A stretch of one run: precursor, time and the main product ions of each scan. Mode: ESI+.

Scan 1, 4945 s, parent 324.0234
+++ (>30%): 264.010	265.026	306.267	307.239 | ++ (5-30%): 123.144	155.091	178.997	180.111	221.157	236.990	239.133	249.891	266.066	267.109	282.199	289.176	309.224 | + (<5%): 121.115	180.932	211.131	222.164	234.095	242.020	243.073	268.274	282.973	288.234	296.295

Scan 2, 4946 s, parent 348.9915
+++ (>30%): 331.328 | ++ (5-30%): 151.189	186.997	191.193	219.132	235.205	261.180	267.079	289.212	291.258	304.310	305.212	313.314	320.338	332.254	347.322 | + (<5%): 165.187	177.933	178.983	195.132	217.275	231.267	241.167	247.247	255.120	277.121	317.199	341.213

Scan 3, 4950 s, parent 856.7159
+++ (>30%): 183.982 | ++ (5-30%): 771.787	796.721	797.696	838.856	839.721 | + (<5%): 403.146	504.483	570.074	592.584	599.617	600.686	602.447	628.661	656.689	674.135	738.131	744.445	751.219	769.622	773.056	775.490	794.817	798.396	815.167	820.756	821.585	827.004

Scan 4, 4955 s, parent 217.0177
+++ (>30%): 155.019	157.038	173.109	199.083 | ++ (5-30%): 115.044	128.901	157.980	175.061	200.112 | + (<5%): 89.036	95.994	130.067	132.997	140.161	142.088	144.989	147.105	156.021	158.945	175.912	182.021	183.100	189.211	189.989

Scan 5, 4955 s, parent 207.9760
+++ (>30%): 207.976 | + (<5%): 103.860	166.086	190.121

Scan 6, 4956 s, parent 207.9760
+++ (>30%): 151.064	166.165	191.141 | ++ (5-30%): 109.993	116.013	135.994	148.036	150.085	152.024	161.826	165.094	166.936	173.123	178.220	180.159	190.229	192.950 | + (<5%): 124.131	128.154	171.969	177.186	180.986	191.933

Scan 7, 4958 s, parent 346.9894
+++ (>30%): 301.265	329.183 | ++ (5-30%): 151.036	159.088	161.198	186.940	188.944	201.117	203.180	207.057	213.089	249.267	251.312	262.099	266.192	269.302	287.095	288.278	289.128	303.241	305.125	311.149	319.309	330.206	345.265 | + (<5%): 136.959	265.134	293.237

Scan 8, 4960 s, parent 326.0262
+++ (>30%): 224.979	266.005	266.989 | + (<5%): 222.994	223.978	248.974

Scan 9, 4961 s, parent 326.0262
+++ (>30%): 265.988	267.010 | ++ (5-30%): 265.255	284.202	308.310	309.310 | + (<5%): 123.032	137.085	139.034	167.194	194.163	213.197	216.199	233.219	241.142	242.213	243.888	251.077	252.273	258.296	263.272	268.131	280.257	282.294	283.265	285.125	289.201	291.218

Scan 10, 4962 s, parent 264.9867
+++ (>30%): 222.977	223.978	264.987 | ++ (5-30%): 221.992	224.979	247.242 | + (<5%): 95.085	97.101	109.101	111.117	121.101	123.117	149.132	207.003	223.001	247.971

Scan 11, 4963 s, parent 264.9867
+++ (>30%): 247.243 | ++ (5-30%): 95.063	149.043	205.177 | + (<5%): 81.072	83.044	105.120	123.164	135.077	137.135	139.073	159.055	163.178	165.107	169.144	177.173	181.040	193.121	204.147	207.106	209.229	219.263	221.236	222.206	223.228	229.234	237.286	248.225

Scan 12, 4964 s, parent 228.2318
+++ (>30%): 128.008	168.100	170.161	210.171	211.143 | ++ (5-30%): 74.080	88.044	119.122	121.016	152.839	164.206	169.123	182.110	183.230	185.053	186.975	192.183	193.181	201.181	211.845 | + (<5%): 65.013	71.045	101.088	113.101	147.090	151.081	173.109	212.948

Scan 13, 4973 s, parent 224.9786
+++ (>30%): 179.104	207.115 | ++ (5-30%): 123.134	123.999	151.102	165.141	166.964	168.180	182.148	182.993	184.050	189.077	197.147	208.169 | + (<5%): 99.058	100.098	127.053	137.018	139.079	147.144	149.179	150.110	161.055	164.033	166.021	169.163	181.149	210.095

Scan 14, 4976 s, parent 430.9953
+++ (>30%): 98.984	208.953 | ++ (5-30%): 104.992	210.950	311.294	361.021 | + (<5%): 116.091	143.096	163.097	213.187	234.977	270.751	343.012

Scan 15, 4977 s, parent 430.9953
+++ (>30%): 318.923	320.962	413.400 | ++ (5-30%): 105.038	208.896	237.071	312.342	320.213	343.205	347.287	349.149	371.017	373.163	389.251	395.357	396.335	412.506	414.509 | + (<5%): 203.149	211.060	285.259	289.221	325.360	328.372	330.341	335.006	403.161	422.893

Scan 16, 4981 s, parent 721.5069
+++ (>30%): 184.011	661.490	685.612	703.656	704.725	705.660 | ++ (5-30%): 353.220	433.375	483.440	493.072	551.233	579.366	591.486	594.270	617.440	633.386	636.276	637.256	640.253	643.643	647.368	662.414	663.479	665.921	702.677	708.262	712.455	713.689

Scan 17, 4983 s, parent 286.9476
+++ (>30%): 104.992	177.067 | + (<5%): 125.000	130.941	224.967	230.273	248.881	269.181	274.050

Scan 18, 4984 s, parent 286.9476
+++ (>30%): 104.984 | ++ (5-30%): 155.097	171.067	177.012	205.047	226.837	243.186	245.127	269.169	270.161 | + (<5%): 85.090	99.128	120.964	149.006	159.067	187.110	193.192	197.090	224.044	225.211	228.175	229.129	230.008	244.039	246.112	251.147	257.875	268.296

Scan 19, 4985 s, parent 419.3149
+++ (>30%): 275.127	401.395	419.312 | ++ (5-30%): 127.113	148.995	289.251	293.341	335.261	345.227	359.180	360.270	361.287	375.303	402.359 | + (<5%): 85.080	175.115	191.212	261.061	274.241	317.298	331.407	337.105	363.430	376.263	383.301	389.704	403.271	411.089

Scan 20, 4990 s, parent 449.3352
+++ (>30%): 141.099	291.138	389.370	431.394 | ++ (5-30%): 85.114	142.122	162.003	178.998	289.327	290.173	307.190	308.257	309.199	319.388	321.358	346.325	365.187	367.164	375.282	387.455	388.690	390.167	391.194	392.361	405.460	421.470	432.474	433.184

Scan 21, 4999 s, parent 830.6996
+++ (>30%): 183.954 | ++ (5-30%): 385.327	689.691	770.716	771.759	772.646	812.789	813.561 | + (<5%): 184.878	253.003	298.074	483.273	557.536	573.274	574.205	629.641	630.515	642.282	643.530	672.105	684.917	726.750	728.737	757.005	773.515	785.420	795.036	814.455

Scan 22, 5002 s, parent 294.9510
+++ (>30%): 277.089 | ++ (5-30%): 178.992	207.084	221.081	234.121	235.128	237.087	251.116	253.144	259.191	267.255 | + (<5%): 123.051	138.159	149.142	158.997	169.057	177.005	181.212	183.091	195.098	199.093	211.267	231.912	233.231	236.145	241.132	258.254	278.141

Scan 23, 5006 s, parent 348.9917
+++ (>30%): 289.219	331.297 | ++ (5-30%): 104.986	178.962	193.100	195.084	205.175	209.197	237.218	248.101	261.288	273.135	290.201	291.222	321.336	332.187	340.684 | + (<5%): 167.107	186.918	247.151	249.211	267.056	279.840	305.244	306.045	313.020	319.044	330.279

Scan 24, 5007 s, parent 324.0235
+++ (>30%): 264.028	265.085	266.050	306.339	307.277 | ++ (5-30%): 185.071	263.230	267.162	278.262	282.183 | + (<5%): 97.111	110.982	162.076	188.092	192.134	194.098	207.200	210.152	222.124	224.190	228.285	235.215	237.159	238.965	242.805	296.314	297.055	308.048

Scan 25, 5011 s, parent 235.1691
+++ (>30%): 193.053	217.216 | ++ (5-30%): 163.153	175.147	178.965	189.158	194.083	207.219	218.148 | + (<5%): 113.061	121.114	123.049	124.151	137.080	139.085	147.101	151.075	165.165	172.101	176.136	177.052	199.219	206.256	219.239

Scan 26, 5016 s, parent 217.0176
+++ (>30%): 155.058	157.009	173.011	199.060 | ++ (5-30%): 128.956	133.055	157.840	158.878	170.936	175.048	182.967 | + (<5%): 85.108	111.041	114.013	134.934	143.163	146.925	160.021	180.967	181.977	190.083	200.182

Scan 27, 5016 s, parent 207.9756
+++ (>30%): 207.976 | + (<5%): 136.037	148.111	166.086	188.836	190.158

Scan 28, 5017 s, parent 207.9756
+++ (>30%): 111.084	115.991	147.128	150.105	151.050	164.186	165.151	166.155	166.875	180.108	181.204	189.235	191.081 | ++ (5-30%): 82.105	85.089	110.111	135.149	136.011	137.016	141.912	162.055	168.037	193.207

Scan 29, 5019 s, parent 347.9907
+++ (>30%): 288.335	290.147	329.355	330.285 | ++ (5-30%): 123.951	151.087	162.109	163.196	177.975	187.175	189.102	205.045	235.241	259.197	260.297	266.127	273.133	277.998	285.245	287.279	304.363	313.325	331.311 | + (<5%): 164.082	165.199	190.980	248.183	316.281

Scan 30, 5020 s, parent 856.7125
+++ (>30%): 184.027 | ++ (5-30%): 600.602	601.501	771.801	796.758	797.831	838.910	839.942 | + (<5%): 280.266	316.307	335.235	571.555	573.160	589.859	592.628	599.651	607.593	657.525	673.685	674.703	684.863	701.753	723.568	750.583	769.526	813.037	827.523	844.139

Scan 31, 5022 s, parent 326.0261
+++ (>30%): 266.008	267.008	308.278 | ++ (5-30%): 284.310	290.296	307.348	309.352 | + (<5%): 163.152	180.072	183.118	206.108	208.262	224.246	226.107	232.827	237.190	238.268	243.061	244.113	245.142	249.240	251.264	252.283	268.150	280.273	283.150	289.283	296.260

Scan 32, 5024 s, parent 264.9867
+++ (>30%): 222.977	223.978	264.987 | ++ (5-30%): 221.993	224.979	247.242 | + (<5%): 95.085	97.100	109.101	135.117	149.132	163.148	205.973	207.002	247.972

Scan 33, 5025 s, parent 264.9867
+++ (>30%): 247.244 | ++ (5-30%): 81.044	123.075	149.149	163.059	165.088	205.130	219.171	229.220	248.205 | + (<5%): 95.062	97.036	104.996	109.032	111.036	119.119	125.104	135.128	137.092	139.059	151.127	177.160	179.137	181.022	191.075	201.189	223.196	246.185

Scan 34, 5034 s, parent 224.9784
+++ (>30%): 207.086 | ++ (5-30%): 124.027	149.104	150.106	165.077	179.034	182.105	183.125	183.983	197.185	208.124 | + (<5%): 95.107	99.092	122.983	126.062	134.997	137.065	138.072	138.947	141.030	151.191	153.099	164.053	167.205	168.081	181.124	189.026	208.943

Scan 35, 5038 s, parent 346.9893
+++ (>30%): 286.986	329.247 | ++ (5-30%): 107.070	149.093	163.001	177.087	187.064	192.120	197.175	203.080	231.079	233.263	235.179	249.122	253.239	265.034	273.325	281.315	289.136	301.229	303.215	305.117	311.298	319.363	330.309	331.292	332.193	345.341

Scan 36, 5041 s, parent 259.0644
+++ (>30%): 199.227	203.090	217.079	241.216	242.170 | ++ (5-30%): 163.117	176.939	201.167	212.090	213.167	217.770	240.132

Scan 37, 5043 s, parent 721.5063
+++ (>30%): 519.272	630.998	636.234	637.322	661.490	677.520	702.695	703.652	704.746 | ++ (5-30%): 184.081	406.180	449.293	461.368	464.279	475.346	478.371	538.066	575.397	589.831	597.666	603.346	605.717	633.596	634.467	639.267	662.324	685.040	705.613

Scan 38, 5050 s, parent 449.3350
+++ (>30%): 290.196	291.158	389.195	431.395 | ++ (5-30%): 99.100	141.084	142.147	149.001	178.972	275.105	277.198	289.234	308.172	309.285	364.314	365.209	371.410	375.334	390.204	391.349	393.836	404.219	405.274	406.156	407.252	421.349	432.375	441.237

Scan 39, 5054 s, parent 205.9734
+++ (>30%): 205.974 | + (<5%): 120.863	124.000	154.132

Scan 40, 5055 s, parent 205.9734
+++ (>30%): 108.097	142.037	150.088	178.096	179.197	188.200	189.025 | ++ (5-30%): 123.019	134.089	136.073	147.873	160.941	162.945	164.870	191.178	203.036

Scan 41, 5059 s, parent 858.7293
+++ (>30%): 183.996 | ++ (5-30%): 774.053	798.733	840.941	841.776 | + (<5%): 185.087	185.950	277.264	402.345	422.440	431.502	479.263	521.599	574.866	594.736	643.580	658.694	677.195	713.655	719.527	740.458	777.082	781.784	790.813	799.626	800.639	828.863	837.383

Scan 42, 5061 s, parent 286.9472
+++ (>30%): 104.992	177.067 | + (<5%): 124.999	139.071	139.815	160.976	167.174	207.961	231.152	272.284

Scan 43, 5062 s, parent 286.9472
+++ (>30%): 104.992	269.118 | ++ (5-30%): 155.050	157.001	168.951	177.057	179.115	197.097	202.031	204.966	213.135	223.111	226.224	227.140	229.094	231.212	233.237	243.101	244.002	245.066	259.252	268.119	270.203 | + (<5%): 105.938	123.123	257.030	264.066	284.880

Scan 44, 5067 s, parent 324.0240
+++ (>30%): 263.964	264.951	306.204	307.164 | ++ (5-30%): 179.971	181.007	207.892	239.027	261.228	263.188	266.018	267.011	268.008	282.087	288.334	289.060	305.297 | + (<5%): 97.094	193.094	228.186	234.218	235.205	251.036	279.211	281.087	282.971	296.170	308.152

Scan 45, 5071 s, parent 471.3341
+++ (>30%): 411.225	413.332	453.375	454.450 | ++ (5-30%): 227.063	247.082	270.306	271.301	287.120	297.218	328.276	329.313	333.398	340.189	357.216	373.404	383.301	386.249	387.322	389.211	397.324	409.259	410.325	412.176	427.329	429.397	435.477	442.276

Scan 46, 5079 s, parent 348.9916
+++ (>30%): 331.325 | ++ (5-30%): 123.037	179.104	189.064	191.156	211.259	223.246	229.223	247.258	251.191	261.164	264.028	265.027	267.172	271.197	272.206	289.064	291.233	292.188	299.354	303.341	305.239	306.272	307.244	307.977	332.192	347.165 | + (<5%): 344.230

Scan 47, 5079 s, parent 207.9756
+++ (>30%): 207.976 | + (<5%): 98.096	148.112	151.123	165.993	166.087	190.122	190.158

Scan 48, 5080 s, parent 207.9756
+++ (>30%): 166.111	191.110 | ++ (5-30%): 97.062	113.066	116.010	123.074	136.150	148.115	149.038	150.084	163.091	167.041	189.051	193.204 | + (<5%): 58.088	58.954	82.012	98.938	151.116	154.158	192.048

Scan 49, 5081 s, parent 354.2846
+++ (>30%): 102.999	175.025	336.220	337.238 | ++ (5-30%): 294.143	295.222	296.290 | + (<5%): 110.089	166.082	183.006	197.075	199.241	204.080	218.241	221.149	237.242	241.174	252.268	266.101	267.086	269.153	273.125	292.338	300.355	309.269	312.178	318.365	338.324

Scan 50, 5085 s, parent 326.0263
+++ (>30%): 265.939	266.994	308.287 | ++ (5-30%): 267.899	284.242	290.252	309.248 | + (<5%): 140.072	164.907	169.093	183.049	194.111	212.233	224.045	239.098	241.027	243.028	244.182	245.171	247.199	251.173	252.180	263.261	265.021	281.201	283.172	289.272	291.234

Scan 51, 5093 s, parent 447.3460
+++ (>30%): 141.018	289.129	307.147 | ++ (5-30%): 85.034	99.030	148.941	288.360 | + (<5%): 83.094	286.823	387.295	429.338	431.019

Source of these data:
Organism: Homo sapiens
MS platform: LTQ Orbitrap Velos
Study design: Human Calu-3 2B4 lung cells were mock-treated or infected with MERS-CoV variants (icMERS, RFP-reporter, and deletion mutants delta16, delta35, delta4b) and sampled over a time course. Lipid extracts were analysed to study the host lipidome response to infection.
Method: lipidomics, positive mode
Treatment: MERS-CoV expressing RFP infection
Time: 7 hours
Material: Calu-3 2B4 cells
Project: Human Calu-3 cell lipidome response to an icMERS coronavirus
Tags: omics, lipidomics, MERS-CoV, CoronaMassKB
